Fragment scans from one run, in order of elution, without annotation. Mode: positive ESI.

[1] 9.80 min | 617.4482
333.1715 [0.36]; 334.1731 [0.08]; 393.9750 [0.08];
475.9975 [0.08]; 477.9939 [0.13]; 540.0122 [0.29];
558.0266 [0.17]; 614.7571 [0.08]; 615.4324 [0.42];
617.4467 [1.00]

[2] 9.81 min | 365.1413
90.9777 [0.40]; 105.0348 [0.04]; 158.9655 [0.33];
226.9538 [0.13]; 243.1026 [0.08]; 300.8914 [0.07];
363.2205 [0.03]; 365.1420 [1.00]

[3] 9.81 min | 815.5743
447.2985 [0.01]; 505.3421 [0.01]; 563.3857 [0.01];
679.4693 [0.01]; 815.5753 [1.00]

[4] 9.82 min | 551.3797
117.0929 [0.01]; 240.9211 [0.01]; 505.3433 [0.01];
548.3876 [0.01]; 549.3785 [0.01]; 549.4261 [0.02];
549.4765 [0.01]; 551.3800 [1.00]

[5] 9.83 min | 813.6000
99.0811 [0.43]; 117.0922 [0.50]; 186.1262 [0.55];
389.2578 [0.86]; 447.3001 [0.99]; 505.3411 [1.00];
563.3841 [0.90]; 621.4276 [0.95]; 679.4702 [0.72];
737.5163 [0.65]

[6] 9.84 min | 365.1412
90.9778 [0.45]; 158.9656 [0.29]; 161.0189 [0.04];
184.8895 [0.06]; 226.9539 [0.14]; 243.1059 [0.05];
300.8907 [0.04]; 365.1420 [1.00]

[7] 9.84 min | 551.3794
331.2161 [0.01]; 409.2710 [0.01]; 447.3013 [0.01];
483.2972 [0.01]; 505.3418 [0.01]; 548.3888 [0.01];
548.4348 [0.01]; 549.3355 [0.01]; 549.4202 [0.01];
551.3796 [1.00]

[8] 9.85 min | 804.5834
175.1350 [0.35]; 389.2553 [0.52]; 447.3001 [0.43];
505.3429 [0.35]; 563.3831 [0.34]; 621.4279 [0.33];
679.4700 [0.38]; 801.0527 [1.00]; 801.5530 [0.87];
802.0572 [0.35]

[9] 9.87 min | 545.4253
261.1491 [1.00]; 262.1530 [0.14]; 337.1121 [0.03];
409.2713 [0.03]; 409.7720 [0.04]; 447.2993 [0.03];
543.4107 [0.03]; 545.4267 [0.54]

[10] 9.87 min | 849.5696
337.1096 [0.04]; 814.5670 [0.07]; 815.0694 [0.05];
815.5750 [1.00]; 816.0769 [0.92]; 816.5794 [0.55];
817.0790 [0.21]; 817.5782 [0.06]

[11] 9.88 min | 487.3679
90.9774 [0.08]; 158.9674 [0.06]; 216.9258 [0.03];
217.0825 [0.03]; 226.9555 [0.05]; 240.9233 [0.03];
485.3519 [0.11]; 487.3678 [1.00]

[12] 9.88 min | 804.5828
117.0923 [0.13]; 389.2564 [0.13]; 447.2998 [0.18];
505.3416 [0.16]; 563.3838 [0.17]; 621.4244 [0.14];
800.5516 [0.26]; 801.0539 [1.00]; 801.5542 [0.68];
802.0585 [0.26]

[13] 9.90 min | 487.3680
90.9784 [0.11]; 158.9664 [0.06]; 201.0910 [0.33];
202.0921 [0.05]; 216.9251 [0.04]; 226.9549 [0.04];
240.9225 [0.05]; 485.3105 [0.03]; 485.3645 [0.56];
487.3683 [1.00]

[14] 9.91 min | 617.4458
226.9549 [0.04]; 331.1546 [0.05]; 333.1726 [0.23];
393.9789 [0.05]; 477.9951 [0.12]; 540.0157 [0.27];
558.0208 [0.12]; 615.4319 [0.25]; 615.9408 [0.06];
617.4475 [1.00]

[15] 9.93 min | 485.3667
80.9499 [0.09]; 90.9750 [0.11]; 158.9646 [0.16];
201.0905 [0.43]; 202.0947 [0.10]; 216.9234 [0.16];
485.3626 [1.00]

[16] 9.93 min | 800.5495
226.9536 [0.04]; 389.2543 [0.02]; 505.3438 [0.03];
563.3848 [0.02]; 797.5142 [0.02]; 797.5444 [0.03];
797.5988 [0.02]; 798.4998 [0.02]; 798.6056 [0.02];
800.5507 [1.00]

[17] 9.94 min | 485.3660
90.9776 [0.12]; 158.9659 [0.20]; 201.0907 [0.76];
202.0930 [0.08]; 226.9539 [0.17]; 485.3632 [1.00]

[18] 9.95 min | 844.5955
215.1461 [0.01]; 226.9542 [0.01]; 505.3450 [0.01];
679.4673 [0.01]; 737.5099 [0.01]; 815.5726 [0.05];
816.0770 [0.02]; 841.3601 [0.01]; 841.5939 [0.01];
844.5966 [1.00]

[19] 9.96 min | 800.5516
99.0834 [0.02]; 226.9543 [0.05]; 782.5519 [0.02];
796.5428 [0.02]; 797.5651 [0.04]; 797.6267 [0.03];
797.9553 [0.02]; 798.5801 [0.02]; 798.6257 [0.03];
800.5529 [1.00]

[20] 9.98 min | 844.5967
117.0927 [0.01]; 175.1353 [0.01]; 389.2589 [0.01];
447.2992 [0.01]; 505.3409 [0.01]; 563.3796 [0.01];
621.4307 [0.01]; 679.4711 [0.01]; 737.5184 [0.01];
844.5961 [1.00]

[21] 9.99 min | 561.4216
158.9654 [0.06]; 226.9536 [0.06]; 275.1297 [0.08];
330.8897 [0.03]; 380.2504 [0.03]; 447.2925 [0.04];
505.3359 [0.03]; 559.4105 [0.10]; 559.5200 [0.04];
561.4200 [1.00]

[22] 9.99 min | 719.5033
226.9539 [0.13]; 330.8953 [0.07]; 398.8829 [0.05];
420.8658 [0.04]; 466.8667 [0.05]; 538.5275 [0.09];
684.4820 [0.05]; 716.5038 [0.05]; 717.5054 [0.26];
719.5053 [1.00]

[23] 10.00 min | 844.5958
117.0910 [0.01]; 447.3011 [0.01]; 505.3435 [0.01];
563.3840 [0.01]; 621.4284 [0.01]; 679.4703 [0.01];
844.5962 [1.00]

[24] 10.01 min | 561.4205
158.9661 [0.10]; 218.9243 [0.06]; 275.1332 [0.06];
380.2560 [0.06]; 389.2538 [0.10]; 409.2721 [0.08];
438.2924 [0.05]; 447.2972 [0.06]; 559.4077 [0.14];
561.4202 [1.00]

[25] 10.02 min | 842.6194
175.1352 [0.63]; 186.1254 [0.74]; 226.9538 [0.60];
447.2983 [0.99]; 505.3413 [0.83]; 563.3866 [0.73];
621.4300 [1.00]; 679.4727 [0.77]; 737.5079 [0.63];
795.5576 [0.60]

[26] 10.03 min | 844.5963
186.1272 [0.01]; 389.2554 [0.01]; 447.2975 [0.01];
505.3397 [0.01]; 563.3855 [0.01]; 621.4277 [0.01];
679.4673 [0.01]; 844.5963 [1.00]

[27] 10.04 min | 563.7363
90.9775 [0.43]; 158.9657 [0.67]; 226.9547 [1.00];
380.2505 [0.20]; 389.2588 [0.25]; 409.2745 [0.23];
438.2957 [0.31]; 447.3003 [0.34]; 505.3409 [0.26];
561.4117 [0.45]

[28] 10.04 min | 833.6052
117.0921 [0.29]; 389.2570 [0.24]; 447.3009 [0.33];
505.3385 [0.35]; 563.3870 [0.33]; 679.4727 [0.28];
829.5719 [0.33]; 830.0778 [1.00]; 830.5723 [0.58];
831.0731 [0.31]

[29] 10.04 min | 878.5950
843.5856 [0.05]; 844.0894 [0.04]; 844.5962 [1.00];
845.0992 [0.94]; 845.6016 [0.59]; 846.1026 [0.22];
846.6006 [0.06]

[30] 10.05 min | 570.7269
447.3000 [0.01]; 570.7266 [1.00]

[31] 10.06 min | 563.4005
90.9765 [0.24]; 117.0912 [0.24]; 158.9660 [0.60];
226.9547 [1.00]; 389.2577 [0.41]; 409.2715 [0.27];
438.2941 [0.25]; 447.2984 [0.34]; 561.3774 [0.24];
561.4124 [0.45]

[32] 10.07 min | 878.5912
843.5897 [0.05]; 844.5950 [0.98]; 845.0969 [1.00];
845.6000 [0.55]; 846.1017 [0.22]; 846.6011 [0.05]

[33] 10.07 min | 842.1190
117.0921 [0.58]; 186.1257 [0.60]; 226.9538 [0.73];
447.2982 [0.81]; 505.3417 [1.00]; 563.3853 [0.81];
621.4281 [0.70]; 622.4347 [0.47]; 679.4707 [0.64];
737.5149 [0.60]

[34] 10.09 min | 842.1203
117.0922 [0.57]; 175.1355 [0.52]; 226.9529 [0.75];
389.2569 [0.78]; 447.2979 [1.00]; 505.3422 [0.78];
563.3843 [0.89]; 621.4234 [0.72]; 679.4709 [0.92];
737.5119 [0.62]

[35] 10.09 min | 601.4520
158.9650 [0.04]; 226.9561 [0.06]; 315.1612 [0.07];
317.1758 [1.00]; 318.1791 [0.21]; 411.3658 [0.11];
412.3697 [0.04]; 599.4409 [0.07]; 601.4523 [0.36]

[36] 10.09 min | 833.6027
117.0921 [0.10]; 175.1351 [0.09]; 389.2561 [0.09];
447.2977 [0.09]; 621.4236 [0.11]; 829.5685 [0.28];
830.0731 [1.00]; 830.5765 [0.61]; 831.0783 [0.27];
831.5770 [0.09]

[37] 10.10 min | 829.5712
117.0914 [0.05]; 186.1260 [0.03]; 226.9537 [0.05];
389.2592 [0.08]; 447.2987 [0.06]; 505.3415 [0.06];
563.3799 [0.04]; 621.4261 [0.08]; 679.4677 [0.05];
829.5706 [1.00]

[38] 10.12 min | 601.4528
226.9536 [0.04]; 315.1599 [0.05]; 317.1772 [1.00];
318.1797 [0.19]; 319.1852 [0.04]; 411.3688 [0.61];
412.3725 [0.19]; 413.3751 [0.04]; 599.4369 [0.07];
601.4539 [0.31]

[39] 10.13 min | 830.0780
117.0927 [0.06]; 157.1059 [0.05]; 175.1330 [0.04];
226.9536 [0.05]; 447.3010 [0.05]; 505.3429 [0.04];
563.3892 [0.04]; 621.4277 [0.05]; 679.4701 [0.04];
830.0715 [1.00]

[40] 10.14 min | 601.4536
158.9661 [0.04]; 226.9544 [0.07]; 315.1594 [0.04];
317.1766 [1.00]; 318.1811 [0.19]; 319.1875 [0.04];
411.3671 [0.67]; 412.3702 [0.25]; 599.4354 [0.07];
601.4516 [0.38]

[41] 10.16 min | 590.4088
142.9399 [0.01]; 305.1747 [0.01]; 447.3018 [0.01];
570.7242 [0.03]; 571.0729 [0.01]; 587.4333 [0.02];
587.5576 [0.05]; 588.4149 [0.03]; 588.5624 [0.03];
590.4101 [1.00]

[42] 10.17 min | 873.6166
117.0904 [0.01]; 226.9553 [0.01]; 447.2981 [0.01];
563.3828 [0.01]; 679.4703 [0.01]; 737.5096 [0.01];
844.5954 [0.05]; 845.0989 [0.04]; 845.5961 [0.01];
873.6165 [1.00]

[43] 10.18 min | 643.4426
164.9213 [0.08]; 216.9253 [0.06]; 226.9551 [0.09];
233.0786 [0.26]; 237.2236 [0.07]; 333.1729 [0.08];
640.4509 [0.23]; 640.9587 [0.15]; 641.4481 [0.16];
643.4437 [1.00]

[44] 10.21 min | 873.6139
157.1245 [0.01]; 175.1351 [0.01]; 226.9545 [0.01];
447.3038 [0.01]; 505.3413 [0.01]; 563.3807 [0.01];
621.4269 [0.01]; 679.4665 [0.01]; 737.5136 [0.01];
873.6169 [1.00]

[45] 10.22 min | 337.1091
267.1582 [0.05]; 335.1870 [0.18]; 337.1077 [1.00]

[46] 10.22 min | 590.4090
447.2977 [0.01]; 505.3412 [0.01]; 563.3831 [0.01];
587.5568 [0.01]; 590.4092 [1.00]

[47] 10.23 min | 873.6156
117.0925 [0.01]; 389.2542 [0.01]; 447.3003 [0.01];
505.3392 [0.01]; 563.3861 [0.01]; 621.4280 [0.01];
679.4734 [0.01]; 737.5148 [0.01]; 795.5556 [0.01];
873.6170 [1.00]

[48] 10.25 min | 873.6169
447.2966 [0.01]; 505.3410 [0.01]; 563.3832 [0.01];
621.4268 [0.01]; 679.4694 [0.01]; 737.5139 [0.01];
873.6173 [1.00]

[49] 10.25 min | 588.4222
117.0918 [0.37]; 331.2119 [0.42]; 389.2571 [0.76];
438.2946 [0.51]; 438.7976 [0.39]; 447.2992 [1.00];
467.3205 [0.34]; 496.3346 [0.54]; 505.3378 [0.68];
563.3815 [0.55]

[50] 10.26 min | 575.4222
108.0870 [0.06]; 164.9224 [0.05]; 216.9235 [0.05];
226.9539 [0.04]; 337.1095 [0.04]; 412.3697 [0.05];
573.4113 [0.16]; 573.8574 [0.04]; 573.9042 [0.04];
575.4234 [1.00]

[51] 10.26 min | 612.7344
233.1185 [0.05]; 590.0009 [0.03]; 590.0737 [0.97];
590.4080 [1.00]; 590.7441 [0.46]; 591.0781 [0.24];
591.4139 [0.05]; 609.4093 [0.05]; 609.5132 [0.05]

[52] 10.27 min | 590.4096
589.4026 [0.05]; 589.7374 [0.04]; 590.0745 [0.96];
590.1913 [0.01]; 590.4093 [1.00]; 590.7437 [0.59]

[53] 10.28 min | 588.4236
305.1723 [0.37]; 331.2106 [0.41]; 380.2509 [0.42];
389.2533 [0.81]; 438.2910 [0.39]; 438.7971 [0.39];
447.2971 [1.00]; 467.3190 [0.37]; 505.3414 [0.66];
563.3813 [0.69]

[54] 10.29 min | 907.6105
226.9548 [0.05]; 362.9302 [0.03]; 872.6156 [0.04];
873.1160 [0.03]; 873.6180 [1.00]; 874.1188 [0.93];
874.6209 [0.56]; 875.1215 [0.23]; 875.6257 [0.06]

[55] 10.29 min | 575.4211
226.9582 [0.06]; 261.1158 [0.05]; 265.1418 [0.05];
337.1067 [0.09]; 389.2580 [0.05]; 411.3678 [0.04];
412.3723 [0.09]; 573.4117 [0.12]; 573.4619 [0.12];
575.4217 [1.00]

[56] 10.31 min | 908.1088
226.9546 [0.05]; 362.9312 [0.03]; 873.6167 [1.00];
874.1179 [0.88]; 874.6198 [0.44]; 875.1204 [0.20];
875.6212 [0.05]

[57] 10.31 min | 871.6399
117.0919 [0.61]; 157.1061 [0.53]; 186.1274 [0.46];
447.2976 [0.67]; 505.3443 [0.70]; 563.3834 [0.70];
621.4299 [1.00]; 679.4673 [0.69]; 737.5106 [0.76];
795.5593 [0.59]

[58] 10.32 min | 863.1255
175.1332 [0.19]; 389.2549 [0.16]; 505.3402 [0.16];
563.3849 [0.17]; 621.4313 [0.19]; 737.5090 [0.15];
859.0942 [0.54]; 859.5962 [1.00]; 860.1016 [0.42];
860.5923 [0.15]

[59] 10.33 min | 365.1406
90.9775 [0.60]; 158.9655 [0.33]; 161.0228 [0.05];
184.8910 [0.04]; 226.9529 [0.17]; 243.1018 [0.09];
365.1393 [1.00]

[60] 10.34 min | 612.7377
317.1786 [0.13]; 590.0746 [0.80]; 590.4094 [0.85];
590.7449 [0.48]; 591.0757 [0.14]; 609.4205 [0.58];
609.7567 [1.00]; 610.0913 [0.47]; 610.4283 [0.23];
610.7562 [0.07]

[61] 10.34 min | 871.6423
117.0909 [0.58]; 226.9544 [0.63]; 389.2566 [0.50];
447.2990 [0.92]; 505.3402 [0.87]; 563.3832 [1.00];
621.4261 [0.75]; 679.4687 [0.68]; 737.5106 [0.97];
795.5535 [0.59]

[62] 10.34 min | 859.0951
117.0912 [0.05]; 175.1350 [0.06]; 226.9535 [0.15];
447.3009 [0.06]; 505.3463 [0.06]; 563.3829 [0.09];
621.4177 [0.07]; 679.4719 [0.05]; 737.5061 [0.05];
859.0957 [1.00]

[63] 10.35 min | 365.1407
90.9776 [0.58]; 158.9658 [0.39]; 226.9522 [0.20];
243.1019 [0.07]; 363.1942 [0.03]; 363.2176 [0.04];
365.1401 [1.00]

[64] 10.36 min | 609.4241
129.9896 [0.02]; 158.9646 [0.03]; 226.9561 [0.02];
265.9666 [0.02]; 590.0767 [0.09]; 590.4102 [0.12];
590.7438 [0.04]; 607.4206 [0.02]; 607.4908 [0.02];
609.4229 [1.00]

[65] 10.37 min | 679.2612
158.9669 [0.06]; 337.1088 [0.47]; 338.1137 [0.10];
365.1401 [1.00]; 366.1453 [0.21]; 590.4852 [0.05];
659.5059 [0.05]; 676.4949 [0.06]; 676.9907 [0.05];
677.5195 [0.68]

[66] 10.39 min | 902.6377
226.9538 [0.05]; 265.9658 [0.01]; 362.9271 [0.03];
430.9170 [0.02]; 563.3884 [0.01]; 795.5567 [0.01];
873.6198 [0.12]; 874.1202 [0.09]; 874.6157 [0.03];
902.6368 [1.00]

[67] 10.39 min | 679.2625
158.9661 [0.08]; 226.9550 [0.09]; 337.1102 [0.47];
338.1138 [0.11]; 365.1406 [1.00]; 366.1443 [0.22];
676.4807 [0.04]; 677.3687 [0.04]; 677.4467 [0.10];
677.5295 [0.31]

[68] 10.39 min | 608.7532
129.9884 [0.13]; 158.9650 [0.07]; 226.9532 [0.16];
265.9676 [0.14]; 447.2914 [0.07]; 505.3416 [0.07];
590.0742 [0.13]; 590.4075 [0.13]; 605.4408 [0.07];
608.7504 [1.00]

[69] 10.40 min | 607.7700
129.9890 [0.98]; 158.9661 [0.40]; 175.1359 [0.39];
226.9536 [1.00]; 265.9653 [0.85]; 447.2958 [0.42];
467.3136 [0.41]; 590.0784 [0.70]; 605.4382 [0.85];
605.4863 [0.60]

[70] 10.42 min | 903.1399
117.0935 [0.01]; 157.1075 [0.01]; 186.1228 [0.01];
226.9547 [0.03]; 362.9313 [0.01]; 505.3420 [0.01];
873.6118 [0.02]; 874.1130 [0.01]; 901.6302 [0.08];
903.1406 [1.00]

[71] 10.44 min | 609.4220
389.2531 [0.01]; 609.4215 [1.00]

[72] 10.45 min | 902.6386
117.0919 [0.01]; 186.1267 [0.01]; 226.9547 [0.01];
233.1790 [0.01]; 505.3407 [0.01]; 563.3834 [0.01];
679.4686 [0.01]; 737.5165 [0.01]; 795.5569 [0.01];
902.6379 [1.00]

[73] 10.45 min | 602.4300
315.1606 [1.00]; 343.2267 [0.49]; 389.2553 [0.51];
409.2774 [0.44]; 438.2935 [0.49]; 447.3009 [0.54];
467.3148 [0.45]; 599.4293 [0.72]; 599.7413 [0.77];
600.4622 [0.41]

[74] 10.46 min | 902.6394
117.0925 [0.01]; 226.9520 [0.01]; 389.2561 [0.01];
430.9213 [0.01]; 447.2972 [0.01]; 505.3392 [0.01];
563.3808 [0.01]; 621.4250 [0.01]; 737.5049 [0.01];
902.6382 [1.00]

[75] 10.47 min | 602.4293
315.1605 [1.00]; 343.2260 [0.33]; 389.2567 [0.34];
409.2738 [0.29]; 438.2946 [0.33]; 447.2980 [0.39];
467.3177 [0.23]; 599.4282 [0.55]; 599.7391 [0.43];
600.4326 [0.25]

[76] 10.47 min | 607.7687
117.0914 [0.34]; 380.2509 [0.64]; 389.2554 [0.63];
409.2644 [0.43]; 438.2944 [0.43]; 447.2986 [1.00];
467.3177 [0.43]; 505.3406 [0.77]; 563.3827 [0.73];
605.4341 [0.54]

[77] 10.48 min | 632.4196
158.9657 [0.12]; 226.9542 [0.37]; 317.1749 [0.04];
609.4236 [0.86]; 609.7563 [1.00]; 610.0912 [0.60];
610.4250 [0.26]; 610.7563 [0.08]; 629.4822 [0.09];
630.4796 [0.05]

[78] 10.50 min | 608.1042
117.0931 [0.42]; 265.9649 [0.51]; 380.2451 [0.42];
389.2552 [0.74]; 409.2757 [0.53]; 438.2881 [0.44];
447.2972 [1.00]; 505.3390 [0.60]; 563.3835 [0.63];
605.4731 [0.62]

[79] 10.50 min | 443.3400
179.0692 [0.04]; 259.0372 [0.02]; 315.1023 [0.03];
333.1154 [0.02]; 389.1740 [0.04]; 390.1871 [0.01];
441.2506 [0.02]; 441.3283 [0.03]; 443.3394 [1.00]

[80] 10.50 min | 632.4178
158.9648 [0.12]; 226.9534 [0.38]; 317.1760 [0.19];
609.4213 [0.90]; 609.7563 [1.00]; 610.0898 [0.52];
610.4235 [0.29]; 610.7553 [0.09]; 629.4875 [0.19];
630.4896 [0.10]

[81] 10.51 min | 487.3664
90.9777 [0.06]; 158.9658 [0.11]; 216.9252 [0.05];
226.9533 [0.03]; 485.3522 [0.07]; 487.3671 [1.00]

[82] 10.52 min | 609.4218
608.7498 [0.02]; 609.0841 [0.02]; 609.4214 [0.92];
609.6057 [0.01]; 609.7557 [1.00]

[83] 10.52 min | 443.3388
179.0683 [0.04]; 259.0355 [0.02]; 315.0979 [0.03];
333.1068 [0.02]; 389.1769 [0.04]; 441.2802 [0.02];
441.3243 [0.04]; 443.3398 [1.00]

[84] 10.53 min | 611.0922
609.4216 [1.00]

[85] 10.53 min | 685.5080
216.9226 [0.05]; 226.9507 [0.08]; 399.2301 [0.07];
401.2353 [1.00]; 402.2392 [0.31]; 403.2402 [0.08];
682.4677 [0.07]; 683.4464 [0.16]; 683.4932 [0.25];
685.5113 [0.84]

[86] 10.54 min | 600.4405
117.0925 [0.60]; 351.2295 [0.49]; 380.2500 [0.82];
389.2554 [0.83]; 409.2719 [0.97]; 409.7771 [0.50];
438.2951 [0.95]; 438.7965 [0.48]; 447.2990 [1.00];
467.3156 [0.97]

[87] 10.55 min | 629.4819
315.1599 [0.08]; 317.1758 [1.00]; 318.1799 [0.22];
609.4225 [0.58]; 609.7556 [0.54]; 610.0901 [0.27];
610.4259 [0.08]; 626.5114 [0.15]; 627.4633 [0.11];
629.4794 [0.39]

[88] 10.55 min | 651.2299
226.9523 [0.08]; 337.1086 [1.00]; 338.1119 [0.19];
609.4239 [0.07]; 609.7545 [0.05]; 648.4967 [0.05];
649.4794 [0.06]

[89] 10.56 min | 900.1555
157.1242 [0.49]; 186.1261 [0.66]; 226.9531 [0.84];
389.2578 [0.54]; 505.3431 [1.00]; 563.3790 [0.88];
621.4211 [0.94]; 679.4672 [0.67]; 737.5113 [0.76];
795.5636 [0.64]

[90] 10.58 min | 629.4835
226.9552 [0.05]; 317.1755 [1.00]; 318.1780 [0.21];
609.4200 [0.30]; 609.7550 [0.27]; 610.0898 [0.14];
610.4279 [0.05]; 626.5146 [0.08]; 627.4717 [0.06];
629.4788 [0.42]

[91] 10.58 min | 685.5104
226.9539 [0.07]; 399.2167 [0.08]; 401.2341 [1.00];
402.2403 [0.21]; 683.4918 [0.14]; 685.5098 [0.75]

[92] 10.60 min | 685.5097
158.9649 [0.09]; 216.9242 [0.11]; 226.9540 [0.12];
399.2184 [0.09]; 401.2348 [1.00]; 402.2392 [0.24];
683.4200 [0.09]; 683.5003 [0.18]; 683.9262 [0.07];
685.5121 [0.90]

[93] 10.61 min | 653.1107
226.9542 [0.09]; 337.1092 [1.00]; 338.1111 [0.18];
609.7582 [0.05]; 628.4321 [0.05]; 628.7664 [0.31];
629.1046 [0.26]; 629.4407 [0.14]; 629.7715 [0.06];
653.1105 [0.28]

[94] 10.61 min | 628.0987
216.9243 [0.11]; 226.9525 [0.18]; 317.1753 [1.00];
318.1773 [0.17]; 609.4204 [0.40]; 609.7573 [0.34];
610.0858 [0.11]; 625.5074 [0.54]; 626.5104 [0.29];
628.0987 [0.86]

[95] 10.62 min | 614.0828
158.9653 [0.06]; 226.9546 [0.07]; 609.7545 [0.07];
610.0924 [0.14]; 610.4272 [0.64]; 610.7588 [1.00];
611.0950 [0.34]; 611.4225 [0.08]; 611.4791 [0.06];
614.0787 [0.29]

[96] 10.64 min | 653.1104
226.9533 [0.09]; 337.1092 [1.00]; 338.1134 [0.17];
628.0939 [0.07]; 628.4309 [0.12]; 628.7687 [0.88];
629.1031 [0.78]; 629.4390 [0.50]; 629.7714 [0.19];
653.1114 [0.32]

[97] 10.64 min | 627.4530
158.9656 [0.11]; 216.9240 [0.20]; 226.9534 [0.24];
317.1762 [0.70]; 318.1796 [0.11]; 438.2930 [0.12];
609.4226 [0.12]; 609.7570 [0.10]; 624.0419 [0.13];
625.5092 [1.00]

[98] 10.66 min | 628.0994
117.0915 [0.05]; 226.9544 [0.08]; 315.1611 [0.05];
317.1773 [0.46]; 318.1796 [0.05]; 447.2989 [0.07];
609.4290 [0.05]; 625.5088 [0.27]; 626.5141 [0.12];
628.0972 [1.00]

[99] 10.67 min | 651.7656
226.9537 [0.06]; 337.1089 [0.61]; 338.1118 [0.16];
628.0992 [0.10]; 628.4333 [0.09]; 628.7697 [0.94];
629.1054 [1.00]; 629.4385 [0.57]; 629.7727 [0.29];
630.1082 [0.09]

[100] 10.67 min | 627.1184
158.9669 [0.20]; 216.9251 [0.18]; 226.9553 [0.29];
317.1761 [1.00]; 389.2570 [0.16]; 447.2981 [0.16];
505.3393 [0.16]; 621.4272 [0.16]; 624.0399 [0.15];
625.5076 [0.93]

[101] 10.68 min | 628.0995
317.1763 [0.34]; 318.1784 [0.07]; 389.2531 [0.06];
447.2979 [0.08]; 505.3396 [0.06]; 563.3831 [0.06];
621.4244 [0.06]; 625.5084 [0.27]; 626.5129 [0.12];
628.0962 [1.00]

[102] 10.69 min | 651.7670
226.9530 [0.03]; 337.1087 [0.39]; 338.1130 [0.09];
628.0954 [0.05]; 628.4263 [0.05]; 628.7698 [1.00];
629.1036 [0.89]; 629.4388 [0.67]; 629.7730 [0.26];
630.1023 [0.09]

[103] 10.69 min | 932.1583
206.1396 [0.01]; 226.9548 [0.01]; 621.4290 [0.01];
679.4797 [0.01]; 795.5525 [0.01]; 902.6328 [0.01];
903.6363 [0.01]; 930.5527 [0.01]; 930.6522 [0.06];
932.1597 [1.00]

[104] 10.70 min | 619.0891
380.2503 [0.35]; 389.2553 [0.27]; 409.2704 [0.40];
438.2925 [0.36]; 447.2984 [0.26]; 467.3123 [0.29];
477.9969 [0.29]; 540.0120 [0.64]; 558.0219 [0.21];
619.0898 [1.00]

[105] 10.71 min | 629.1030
317.1754 [0.02]; 629.1029 [1.00]

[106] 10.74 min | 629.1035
447.2959 [0.01]; 629.1030 [1.00]

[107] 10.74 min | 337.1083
335.1844 [0.11]; 337.1085 [1.00]

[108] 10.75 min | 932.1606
117.0915 [0.01]; 175.1337 [0.01]; 226.9539 [0.01];
505.3398 [0.01]; 621.4296 [0.01]; 930.6552 [0.02];
932.1596 [1.00]

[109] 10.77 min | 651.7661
337.1081 [0.23]; 338.1126 [0.05]; 608.4277 [0.04];
628.7690 [0.88]; 629.1024 [1.00]; 629.4387 [0.64];
629.7730 [0.26]; 630.1060 [0.09]; 648.4510 [0.07];
648.7843 [0.05]

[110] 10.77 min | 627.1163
175.1336 [0.42]; 226.9544 [0.66]; 389.2540 [0.78];
438.2920 [0.44]; 447.2964 [0.78]; 467.3111 [0.45];
505.3398 [0.63]; 563.3820 [0.50]; 621.4249 [0.75];
625.5094 [1.00]

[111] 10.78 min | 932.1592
117.0908 [0.01]; 226.9536 [0.01]; 505.3408 [0.01];
563.3875 [0.01]; 737.5131 [0.01]; 930.6499 [0.01];
932.1607 [1.00]

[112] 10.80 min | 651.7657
337.1086 [0.23]; 338.1110 [0.06]; 628.7684 [0.81];
629.1040 [1.00]; 629.4384 [0.60]; 629.7713 [0.28];
630.1060 [0.10]; 648.1193 [0.06]; 648.4520 [0.14];
648.7863 [0.12]

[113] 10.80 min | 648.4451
226.9532 [0.04]; 337.1086 [0.24]; 338.1128 [0.04];
628.7682 [1.00]; 629.1028 [0.94]; 629.4372 [0.49];
629.7719 [0.23]; 630.1060 [0.06]; 648.4490 [0.32]

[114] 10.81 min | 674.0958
226.9542 [0.22]; 337.1076 [0.20]; 365.1402 [0.34];
628.7686 [0.81]; 629.1033 [0.98]; 629.4365 [0.62];
629.7689 [0.21]; 648.4499 [0.27]; 672.1246 [1.00];
672.4592 [0.97]

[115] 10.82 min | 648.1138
226.9526 [0.04]; 337.1077 [0.30]; 338.1097 [0.04];
628.7679 [1.00]; 629.1030 [0.77]; 629.4368 [0.45];
629.7753 [0.17]; 630.1068 [0.04]; 648.1156 [0.73]

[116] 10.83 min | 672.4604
226.9526 [0.29]; 265.9661 [0.25]; 628.7708 [0.78];
629.1042 [0.73]; 629.4390 [0.40]; 648.1166 [0.65];
648.4474 [0.56]; 648.7796 [0.34]; 649.1190 [0.27];
672.4594 [1.00]

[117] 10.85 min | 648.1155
226.9546 [0.02]; 337.1081 [0.20]; 338.1130 [0.04];
628.7683 [0.41]; 629.1028 [0.35]; 629.4383 [0.18];
629.7687 [0.10]; 630.1055 [0.02]; 645.4675 [0.01];
648.1155 [1.00]

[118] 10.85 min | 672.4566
226.9534 [0.19]; 265.9662 [0.18]; 628.7701 [0.41];
629.1056 [0.38]; 647.7777 [0.23]; 648.1155 [1.00];
648.4498 [0.86]; 648.7834 [0.44]; 649.1202 [0.22];
672.4587 [0.59]

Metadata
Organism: Homo sapiens
MS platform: impact
Study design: Fecal metabolomics of children and adolescents with type 1 diabetes compared with healthy controls. Stool extracts were analysed by untargeted LC-MS/MS, with solvent, resuspension and no-injection blanks and standard mixes as controls.
Clinical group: healthy
Material: feces
Method: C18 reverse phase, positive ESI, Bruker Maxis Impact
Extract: methanol-water (1:1)
Dataset: SEED Grants - - Fecal
Repository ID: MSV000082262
